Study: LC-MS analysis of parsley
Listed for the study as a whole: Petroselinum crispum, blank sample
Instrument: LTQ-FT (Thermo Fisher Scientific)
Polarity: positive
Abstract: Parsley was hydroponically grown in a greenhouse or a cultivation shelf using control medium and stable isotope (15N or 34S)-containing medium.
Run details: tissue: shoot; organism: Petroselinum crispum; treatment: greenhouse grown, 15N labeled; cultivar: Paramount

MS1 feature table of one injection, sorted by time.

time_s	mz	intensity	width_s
6191	502.2951	4.7e4	15
6191	559.3302	4.4e4	13
6191	246.6222	4.3e4	13
6191	613.9299	4.0e4	13
6191	541.3169	4.0e4	12
6191	1105.0399	3.0e4	14
6191	163.0996	3.0e4	12
6191	489.3025	2.9e4	12
6191	246.6249	2.9e4	10
6191	309.1731	2.8e4	12
6191	502.3142	2.5e4	12
6191	516.3099	2.4e4	13
6193	488.2995	1.2e5	13
6193	529.3168	4.6e4	13
6196	597.2723	5.1e4	14
6196	875.4474	4.7e4	14
6196	577.3408	4.2e4	13
6198	567.2551	5.2e4	16
6198	581.6090	3.2e4	16
6198	526.2210	2.7e4	6
6198	650.0331	2.5e4	13
6202	581.6341	2.7e4	7
6204	651.1573	6.2e4	9
6204	199.8069	6.0e4	5
6206	601.4236	8.2e4	7
6206	200.1418	4.0e4	7
6206	526.2097	2.5e4	11
6209	655.3777	9.6e4	16
6209	205.8108	2.6e4	16
6209	308.7099	2.4e4	10
6211	581.6249	4.3e4	21
6211	526.2317	4.1e4	31
6211	613.9361	3.3e4	20
6211	831.4202	3.3e4	15
6211	205.1952	3.2e4	16
6211	633.4169	3.0e4	50
6211	690.6752	2.9e4	11
6211	480.4734	2.7e4	29
6211	552.5423	2.4e4	27
6212	472.2949	9.8e4	13
6212	148.0897	5.5e4	12
6212	466.1916	3.1e4	7
6212	500.3265	2.8e4	13
6212	450.2187	2.5e4	12
6214	528.3213	1.3e5	13
6214	514.3057	6.8e4	13
6214	222.1313	5.2e4	12
6214	337.1866	4.9e4	13
6214	222.1336	3.1e4	12
6216	553.2459	3.7e4	15
6216	444.2449	2.8e4	13
6218	436.2936	2.4e4	20
6223	650.0357	3.0e4	15
6223	581.6152	2.9e4	20
6223	526.2208	2.8e4	9
6225	780.5285	2.4e4	15
6227	746.5226	3.9e4	24
6235	602.4299	7.9e4	17
6236	565.4054	1.2e5	17
6236	661.4118	4.2e4	23
6236	149.8545	2.7e4	11
6238	650.0519	3.5e4	28
6238	649.4117	3.1e4	41
6240	581.6179	3.5e4	7
6240	650.0419	2.8e4	5
6242	645.4165	3.1e4	29
6242	526.2220	3.0e4	20
6242	650.0273	2.9e4	28
6244	400.2371	2.7e4	12
6246	199.8069	1.1e5	13
6246	722.4373	9.4e4	14
6246	300.2122	2.6e4	12
6248	581.6120	3.2e4	19
6250	808.5596	4.1e4	17
6256	459.3262	3.9e4	14
6258	931.5418	4.9e4	32
6258	651.1571	3.5e4	12
6258	616.4150	3.1e4	10
6258	581.6198	2.5e4	15
6260	947.5165	5.2e4	28
6262	168.4464	6.9e4	8
6262	678.4110	5.4e4	16
6262	650.0588	3.0e4	16
6264	487.3213	1.0e5	16
6264	563.3855	5.3e4	18
6264	393.2428	4.6e4	16
6264	585.4524	4.2e4	18
6264	522.3588	4.2e4	16
6264	252.6685	3.9e4	16
6264	606.4165	3.5e4	14
6267	1047.6157	8.4e4	12
6267	411.2534	6.8e4	16
6267	505.3207	6.5e4	18
6267	252.6655	5.5e4	14
6267	581.6390	3.7e4	10
6267	526.2480	3.4e4	14
6267	650.0700	3.3e4	20
6267	613.9559	2.9e4	14
6267	480.4906	2.6e4	14
6269	526.2403	2.6e4	24
6270	601.4159	6.1e4	22
6270	581.6264	3.1e4	8
6270	526.2364	3.1e4	16
6270	613.9391	2.5e4	41
6272	199.8069	3.5e4	8
6272	299.7049	2.7e4	16
6274	601.4293	2.7e4	16
6276	565.4051	3.6e4	16
6280	584.4180	4.8e4	18
6285	581.6282	2.7e4	19
6285	650.0495	2.5e4	19
6291	806.5429	5.8e4	17
6293	924.2726	3.3e4	29
6293	266.2328	2.4e4	37
6297	508.3509	3.5e4	13
6304	581.6138	2.6e4	23
6305	613.0514	4.7e4	8
6305	885.1342	2.6e4	8
6307	416.0612	5.0e4	8
6307	418.0768	3.8e4	8
6307	414.0454	2.6e4	15
